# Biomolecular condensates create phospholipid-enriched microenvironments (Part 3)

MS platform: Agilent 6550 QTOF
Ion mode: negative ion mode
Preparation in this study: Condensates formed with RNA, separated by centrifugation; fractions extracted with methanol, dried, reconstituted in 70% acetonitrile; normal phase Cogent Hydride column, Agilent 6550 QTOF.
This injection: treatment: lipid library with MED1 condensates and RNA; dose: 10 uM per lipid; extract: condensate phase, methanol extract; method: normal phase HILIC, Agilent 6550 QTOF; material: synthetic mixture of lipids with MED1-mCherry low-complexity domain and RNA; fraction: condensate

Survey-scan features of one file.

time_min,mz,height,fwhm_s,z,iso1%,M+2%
5.58,199.170,2.4e4,15,-,-,-
5.60,118.993,2.6e4,26,-,-,-
5.75,405.027,4.5e4,70,-,-,-
5.75,170.992,2.9e4,68,-,-,-
5.77,194.990,2.4e4,9,-,-,-
5.98,157.124,2.3e4,8,-,-,-
6.06,94.981,2.6e4,5,-,-,-
6.06,194.990,2.2e4,6,-,-,-
6.25,336.049,2.7e4,13,-,-,-
6.36,417.071,2.5e4,25,-,-,-
6.51,417.071,2.4e4,8,-,-,-
6.59,277.181,2.4e4,10,-,-,-
6.66,417.071,2.3e4,9,-,-,-
6.69,100.934,2.6e4,45,-,-,-
6.71,185.082,3.0e4,54,-,-,-
6.73,199.171,2.4e4,14,-,-,-
7.16,649.118,3.8e4,15,-,-,-
7.17,73.041,2.8e4,6,-,-,-
7.30,744.368,3.9e4,7,-,-,-
7.49,920.230,3.0e4,30,-,-,-
7.50,127.077,4.4e4,13,-,-,-
7.60,551.066,4.2e4,11,-,-,-
7.62,289.268,4.0e4,17,-,-,-
7.64,333.038,4.3e4,107,-,-,-
7.67,146.010,4.0e4,13,-,-,-
7.67,143.073,3.5e4,18,-,-,-
7.72,941.209,3.9e4,52,-,-,-
7.77,352.051,3.6e4,63,-,-,-
7.79,625.148,3.7e4,9,-,-,-
7.79,149.009,2.6e4,5,-,-,-
7.85,188.019,4.0e4,20,-,-,-
7.88,627.137,4.3e4,69,-,-,-
7.88,248.083,2.0e4,12,-,-,-
7.90,153.023,2.5e4,5,-,-,-
7.92,135.013,3.7e4,10,-,-,-
7.92,218.984,2.4e4,7,-,-,-
7.92,649.115,2.2e4,34,-,-,-
7.93,205.072,2.4e4,6,-,-,-
7.95,130.088,2.4e4,5,-,-,-
7.95,356.010,2.3e4,31,-,-,-
7.97,147.030,2.5e4,8,-,-,-
7.97,344.998,2.4e4,46,-,-,-
7.97,447.036,2.1e4,33,-,-,-
8.00,325.182,2.3e4,45,-,-,-
8.02,232.980,2.5e4,6,-,-,-
8.02,311.172,2.1e4,48,-,-,-
8.03,177.041,3.1e4,20,-,-,-
8.03,174.953,2.8e4,45,-,-,-
8.03,168.991,1.9e4,42,-,-,-
8.05,227.140,2.6e4,7,-,-,-
8.05,181.026,1.9e4,10,-,-,-
8.07,118.994,2.4e4,53,-,-,-
8.08,130.051,2.7e4,16,-,-,-
8.08,156.030,2.4e4,22,-,-,-
8.08,182.989,1.8e4,40,-,-,-
8.10,314.066,3.0e4,49,-,-,-
8.12,44.997,2.3e4,43,-,-,-
8.13,351.220,4.1e4,78,-,-,-
8.15,191.056,2.9e4,10,-,-,-
8.15,72.993,1.8e4,41,-,-,-
8.18,130.088,1.7e4,6,-,-,-
8.18,71.014,1.6e4,9,-,-,-
8.18,192.992,1.4e4,31,-,-,-
8.20,314.969,2.4e4,7,-,-,-
8.20,193.036,1.8e4,31,-,-,-
8.20,357.026,1.5e4,18,-,-,-
8.21,89.024,2.4e4,11,-,-,-
8.21,122.976,2.3e4,7,-,-,-
8.21,190.015,1.8e4,13,-,-,-
8.21,234.998,1.6e4,7,-,-,-
8.23,235.993,3.0e4,13,-,-,-
8.25,264.967,2.1e4,8,-,-,-
8.25,130.994,1.9e4,42,-,-,-
8.25,380.255,1.4e4,30,-,-,-
8.26,136.993,2.1e4,14,-,-,-
8.26,156.004,2.0e4,47,-,-,-
8.28,60.017,3.9e4,185,-,-,-
8.28,220.989,1.9e4,38,-,-,-
8.28,165.023,1.9e4,29,-,-,-
8.28,157.001,1.6e4,38,-,-,-
8.28,419.035,1.4e4,12,-,-,-
8.30,141.017,4.1e4,84,-,-,-
8.30,312.900,2.6e4,35,-,-,-
8.30,220.940,2.4e4,11,-,-,-
8.30,287.953,2.0e4,11,-,-,-
8.30,434.861,1.3e4,19,-,-,-
8.30,100.005,1.3e4,29,-,-,-
8.31,273.086,3.5e4,11,-,-,-
8.31,60.993,3.3e4,15,-,-,-
8.31,170.992,2.3e4,41,-,-,-
8.31,195.906,2.0e4,34,-,-,-
8.31,327.033,1.7e4,34,-,-,-
8.31,285.004,1.2e4,22,-,-,-
8.31,329.025,1.1e4,8,-,-,-
8.31,171.911,1.1e4,19,-,-,-
8.33,293.891,3.7e4,44,-,-,-
8.33,209.017,3.1e4,13,-,-,-
8.33,336.899,1.6e4,14,-,-,-
8.33,506.051,1.3e4,6,-,-,-
8.33,117.928,1.2e4,22,-,-,-
8.33,142.996,1.1e4,24,-,-,-
8.35,370.868,3.8e4,21,-,-,-
8.35,294.890,3.0e4,40,-,-,-
8.35,204.016,3.0e4,8,-,-,-
8.35,311.902,2.9e4,37,-,-,-
8.35,94.981,2.8e4,59,-,-,-
8.35,483.135,1.9e4,12,-,-,-
8.35,217.046,1.9e4,9,-,-,-
8.35,176.999,1.2e4,8,-,-,-
8.36,172.025,4.4e4,7,-,-,-
8.36,342.020,1.9e4,36,-,-,-
8.36,1046.625,1.8e4,11,-,-,-
8.36,250.003,1.8e4,11,-,-,-
8.36,234.999,1.6e4,36,-,-,-
8.36,341.007,1.6e4,31,-,-,-
8.36,598.801,1.5e4,9,-,-,-
8.38,146.045,2.5e4,8,-,-,-
8.38,204.053,2.5e4,8,-,-,-
8.38,289.960,2.0e4,8,-,-,-
8.38,387.022,1.8e4,38,-,-,-
8.38,39.004,1.5e4,24,-,-,-
8.38,1024.644,1.4e4,13,-,-,-
8.38,403.016,1.3e4,7,-,-,-
8.38,339.198,1.2e4,20,-,-,-
8.38,270.992,1.2e4,26,-,-,-
8.38,282.034,1.1e4,17,-,-,-
8.38,311.295,1.1e4,23,-,-,-
8.38,848.636,1.0e4,7,-,-,-
8.40,242.988,2.1e4,74,-,-,-
8.40,306.962,1.6e4,27,-,-,-
8.40,246.992,1.2e4,8,-,-,-
8.41,226.994,1.6e4,32,-,-,-
8.41,302.997,1.2e4,28,-,-,-
8.41,259.006,1.2e4,21,-,-,-
8.41,433.016,1.1e4,14,-,-,-
8.41,61.018,9.4e3,19,-,-,-
8.41,307.009,8.6e3,4,-,-,-
8.41,378.017,7.3e3,16,-,-,-
8.43,411.028,1.6e4,10,-,-,-
8.43,207.051,1.6e4,10,-,-,-
8.43,276.998,1.6e4,31,-,-,-
8.43,267.014,1.4e4,30,-,-,-
8.43,330.892,1.1e4,11,-,-,-
8.43,616.057,1.1e4,20,-,-,-
8.43,131.945,9.5e3,16,-,-,-
8.43,275.011,9.4e3,8,-,-,-
8.43,273.012,8.9e3,9,-,-,-
8.43,73.030,8.8e3,10,-,-,-
8.43,170.012,8.7e3,13,-,-,-
8.43,324.021,8.4e3,13,-,-,-
8.43,399.015,8.1e3,17,-,-,-
8.43,337.020,7.4e3,12,-,-,-
8.43,139.999,7.3e3,13,-,-,-
8.43,432.021,6.0e3,9,-,-,-
8.43,445.016,5.9e3,12,-,-,-
8.43,535.016,5.8e3,9,-,-,-
8.43,318.014,5.7e3,7,-,-,-
8.45,449.018,3.3e4,13,1,27,27
8.45,253.002,2.2e4,46,-,-,-
8.45,512.823,2.0e4,16,-,-,-
8.45,249.976,1.6e4,38,-,-,-
8.45,304.027,1.4e4,12,-,-,-
8.45,878.599,1.3e4,9,2,98,-
8.45,326.993,1.3e4,31,-,-,-
8.45,480.309,1.3e4,9,-,-,-
8.45,305.008,9.0e3,13,-,-,-
8.45,455.010,8.7e3,14,-,-,-
8.45,405.014,8.4e3,8,-,-,-
8.45,356.022,8.2e3,12,-,-,-
8.45,795.580,8.2e3,9,-,-,-
8.45,459.005,7.9e3,14,-,-,-
8.45,491.009,7.6e3,14,-,-,-
8.45,297.009,7.5e3,12,-,-,-
8.45,481.018,6.9e3,13,-,-,-
8.45,379.016,6.8e3,10,-,-,-
8.45,299.010,6.7e3,14,-,-,-
8.45,521.018,6.3e3,7,-,-,-
8.45,429.019,6.3e3,14,-,-,-
8.45,126.905,6.1e3,10,-,-,-
8.45,463.018,6.1e3,14,-,-,-
8.46,173.081,3.9e4,15,-,-,-
8.46,194.990,2.2e4,49,-,-,-
8.46,173.958,1.7e4,40,-,-,-
8.46,966.488,1.3e4,12,1,64,-
8.46,419.030,1.3e4,19,-,-,-
8.46,408.998,9.0e3,4,-,-,-
8.46,423.013,8.7e3,17,-,-,-
8.46,1044.462,8.5e3,10,1,67,-
8.46,435.007,8.1e3,8,-,-,-
8.46,237.000,7.9e3,11,-,-,-
8.46,485.010,7.6e3,4,-,-,-
8.46,487.017,7.5e3,13,-,-,-
8.46,545.015,7.3e3,9,-,-,-
8.46,507.017,7.2e3,10,-,-,-
8.46,372.051,6.9e3,8,-,-,-
8.46,443.014,6.9e3,12,-,-,-
8.46,457.016,6.5e3,8,-,-,-
8.46,557.017,6.5e3,7,-,-,-
8.48,274.020,1.1e4,12,-,-,-
8.48,1026.490,9.3e3,9,1,67,-
8.48,371.027,9.1e3,11,-,-,-
8.48,347.010,8.7e3,16,-,-,-
8.48,187.997,8.5e3,15,-,-,-
8.48,363.014,8.1e3,16,-,-,-
8.48,302.013,8.0e3,9,-,-,-
8.48,216.910,8.0e3,6,-,-,-
8.48,483.021,6.5e3,9,-,-,-
8.48,549.019,6.3e3,13,-,-,-
8.48,447.018,6.2e3,11,-,-,-
8.48,573.017,6.2e3,12,-,-,-
8.50,218.990,1.0e4,16,-,-,-
8.50,307.006,8.4e3,11,-,-,-
8.50,537.016,6.9e3,14,-,-,-
8.50,205.025,6.5e3,8,-,-,-
8.50,397.013,6.3e3,14,-,-,-
8.51,852.503,2.1e4,10,1,44,-
8.51,265.146,1.6e4,38,-,-,-
8.51,231.007,1.1e4,6,-,-,-
8.51,353.002,1.1e4,13,-,-,-
8.51,359.008,1.0e4,10,-,-,-
8.51,281.248,9.7e3,18,-,-,-
8.51,928.489,7.9e3,6,-,-,-
8.51,290.011,6.9e3,10,-,-,-
8.51,906.520,6.9e3,7,-,-,-
8.51,499.017,6.8e3,15,-,-,-
8.51,439.016,6.5e3,11,-,-,-
8.51,308.011,6.4e3,4,-,-,-
8.51,477.013,6.0e3,10,-,-,-
8.53,254.912,3.4e4,14,-,-,-
8.53,97.961,2.8e4,14,-,-,-
8.53,253.915,2.6e4,14,-,-,-
8.53,323.020,2.2e4,14,2,34,-
8.53,149.046,1.6e4,8,-,-,-
8.53,156.928,1.5e4,12,-,-,-
8.53,708.085,1.4e4,29,-,-,-
8.53,272.017,9.8e3,5,-,-,-
8.53,210.994,9.3e3,5,-,-,-
8.53,376.023,9.1e3,9,-,-,-
8.53,274.897,9.0e3,11,-,-,-
8.53,377.001,9.0e3,11,-,-,-
8.53,348.903,8.3e3,9,-,-,-
8.53,393.020,7.9e3,7,-,-,-
8.53,235.923,7.7e3,13,-,-,-
8.53,415.017,6.5e3,9,-,-,-
8.53,192.911,6.5e3,4,-,-,-
8.53,383.016,6.3e3,12,-,-,-
8.53,485.014,6.2e3,8,-,-,-
8.53,471.015,5.7e3,8,-,-,-
8.55,196.977,3.4e4,10,-,-,-
8.55,215.014,1.8e4,13,-,-,-
8.55,226.998,1.5e4,6,-,-,-
8.55,247.941,1.4e4,27,-,-,-
8.55,197.020,1.4e4,13,-,-,-
8.55,334.863,1.1e4,11,-,-,-
8.55,980.018,8.6e3,24,-,-,-
8.55,441.009,8.6e3,16,-,-,-
8.55,407.143,8.4e3,7,-,-,-
8.55,352.027,8.3e3,12,-,-,-
8.55,298.023,8.3e3,13,-,-,-
8.55,79.957,8.3e3,8,-,-,-
8.55,212.980,7.5e3,8,-,-,-
8.55,365.014,7.2e3,13,-,-,-
8.55,401.016,7.0e3,9,-,-,-
8.55,101.934,6.7e3,12,-,-,-
8.55,461.012,6.6e3,13,-,-,-
8.55,232.016,6.5e3,8,-,-,-
8.55,260.957,6.5e3,14,-,-,-
8.56,132.924,3.9e4,82,-,-,-
8.56,266.931,2.3e4,14,-,-,-
8.56,284.941,1.5e4,11,-,-,-
8.56,182.013,1.0e4,14,-,-,-
8.56,409.003,9.6e3,9,-,-,-
8.56,351.030,9.0e3,9,-,-,-
8.56,127.002,8.4e3,16,-,-,-
8.56,406.159,7.9e3,14,-,-,-
8.56,437.017,7.4e3,13,-,-,-
8.56,709.070,7.2e3,13,-,-,-
8.56,128.998,6.9e3,12,-,-,-
8.56,403.064,6.8e3,9,-,-,-
8.56,283.009,6.5e3,10,-,-,-
8.56,381.012,6.5e3,13,-,-,-
8.56,297.158,6.4e3,7,-,-,-
8.56,281.006,6.4e3,14,-,-,-
8.56,306.908,5.9e3,5,-,-,-
8.58,276.044,2.4e4,6,-,-,-
8.58,244.989,1.9e4,39,-,-,-
8.58,418.067,1.4e4,9,-,-,-
8.58,746.427,1.1e4,5,-,-,-
8.58,823.040,9.8e3,6,-,-,-
8.58,166.016,8.1e3,5,-,-,-
8.58,302.016,7.8e3,5,-,-,-
8.58,241.007,7.4e3,7,-,-,-
8.58,333.017,7.1e3,10,-,-,-
8.58,220.002,6.3e3,9,-,-,-
8.58,248.017,6.1e3,7,-,-,-
8.58,332.022,5.9e3,5,-,-,-
8.60,740.378,1.5e4,5,-,-,-
8.60,238.982,1.0e4,9,-,-,-
8.60,800.399,9.5e3,4,-,-,-
8.60,138.020,8.0e3,14,-,-,-
8.61,854.361,3.0e4,6,1,50,30
8.61,186.975,2.7e4,49,-,-,-
8.61,154.948,2.4e4,50,-,-,-
8.61,932.338,2.2e4,7,1,48,-
8.61,914.374,1.7e4,6,-,-,-
8.61,794.395,1.5e4,8,1,51,-
8.61,854.410,1.4e4,7,1,52,-
8.61,912.519,1.0e4,11,1,58,-
8.61,208.935,9.2e3,6,-,-,-
8.61,257.139,8.0e3,16,-,-,-
8.61,294.091,7.4e3,7,-,-,-
8.61,215.092,6.8e3,6,-,-,-
8.61,242.113,6.6e3,8,-,-,-
8.61,255.125,5.8e3,7,-,-,-
8.61,416.022,5.8e3,12,-,-,-
8.63,766.475,4.5e4,8,2,90,-
8.63,708.481,4.2e4,12,1,41,-
8.63,129.056,2.2e4,44,-,-,-
8.63,153.056,1.9e4,30,-,-,-
8.63,345.147,1.4e4,8,-,-,-
8.63,340.043,1.2e4,9,-,-,-
8.63,251.093,1.2e4,15,-,-,-
8.63,179.074,1.1e4,18,-,-,-
8.63,1339.831,1.1e4,6,-,-,-
8.63,316.078,1.0e4,6,-,-,-
8.63,199.098,9.7e3,17,-,-,-
8.63,197.155,9.4e3,18,-,-,-
8.63,236.103,8.6e3,5,-,-,-
8.63,189.050,8.5e3,7,-,-,-
8.63,195.066,8.4e3,7,-,-,-
8.63,297.244,7.8e3,17,-,-,-
8.63,131.072,7.2e3,4,-,-,-
8.63,477.738,7.1e3,4,-,-,-
8.63,117.056,6.6e3,6,-,-,-
8.63,34.968,6.3e3,6,-,-,-
8.63,229.144,6.3e3,5,-,-,-
8.64,241.217,4.5e4,221,1,16,-
8.64,199.170,4.1e4,89,-,-,-
8.64,171.139,3.8e4,81,-,-,-
8.64,207.139,3.2e4,71,1,19,-
8.64,236.141,2.4e4,39,-,-,-
8.64,213.186,2.2e4,45,-,-,-
8.64,297.280,2.1e4,42,-,-,-
8.64,227.131,1.7e4,21,-,-,-
8.64,116.072,1.5e4,8,-,-,-
8.64,195.139,1.5e4,18,-,-,-
8.64,143.074,1.3e4,33,-,-,-
8.64,157.089,1.2e4,23,-,-,-
8.64,393.267,1.2e4,10,-,-,-
8.64,295.158,1.2e4,27,-,-,-
8.64,225.146,1.2e4,20,-,-,-
8.64,185.117,1.2e4,20,-,-,-
8.64,213.150,1.1e4,19,-,-,-
8.64,121.030,1.1e4,23,-,-,-
8.64,279.195,1.1e4,21,-,-,-
8.64,201.113,9.9e3,18,-,-,-
8.64,265.109,9.5e3,18,-,-,-
8.64,267.233,9.2e3,18,-,-,-
8.64,209.155,9.2e3,6,-,-,-
8.64,325.311,8.9e3,19,-,-,-
8.64,237.147,8.3e3,15,-,-,-
8.64,322.031,8.2e3,5,-,-,-
8.64,215.129,7.8e3,14,-,-,-
8.64,206.157,7.8e3,12,-,-,-
8.64,694.459,7.6e3,8,-,-,-
8.64,215.067,7.1e3,15,-,-,-
8.64,267.125,5.9e3,9,-,-,-
8.64,337.311,5.5e3,5,-,-,-
8.66,157.124,4.0e4,83,-,-,-
8.66,441.249,3.0e4,8,2,46,-
8.66,185.155,2.5e4,40,-,-,-
8.66,269.139,2.4e4,36,-,-,-
8.66,1077.193,2.1e4,7,2,116,-
8.66,762.453,1.4e4,10,-,-,-
8.66,1291.350,1.0e4,6,2,97,-
8.66,1387.912,8.0e3,4,2,136,-
8.66,418.030,7.8e3,9,-,-,-
8.66,181.087,7.7e3,15,-,-,-
8.66,175.044,7.5e3,8,-,-,-
8.66,265.180,6.3e3,4,-,-,-
8.68,174.088,1.8e4,11,-,-,-
8.68,205.160,1.4e4,25,-,-,-
8.68,275.089,1.2e4,11,-,-,-
8.68,235.161,7.7e3,11,-,-,-
8.68,368.211,7.3e3,8,-,-,-
8.70,233.081,3.9e4,8,-,-,-
8.70,243.087,2.5e4,9,-,-,-
8.70,751.968,2.3e4,9,2,113,-
8.70,1062.687,1.6e4,9,2,112,-
8.71,883.504,1.5e4,10,1,47,-
8.71,710.427,8.4e3,20,-,-,-
8.71,1373.402,6.7e3,4,2,160,-
8.71,244.057,6.3e3,5,-,-,-
8.73,187.072,2.9e4,10,-,-,-
8.73,204.065,1.9e4,13,-,-,-
8.73,241.178,6.1e3,5,-,-,-
8.76,221.072,1.3e4,17,-,-,-
8.78,243.062,1.0e4,6,-,-,-
8.78,658.405,8.9e3,24,-,-,-
8.83,684.438,1.8e4,11,-,-,-
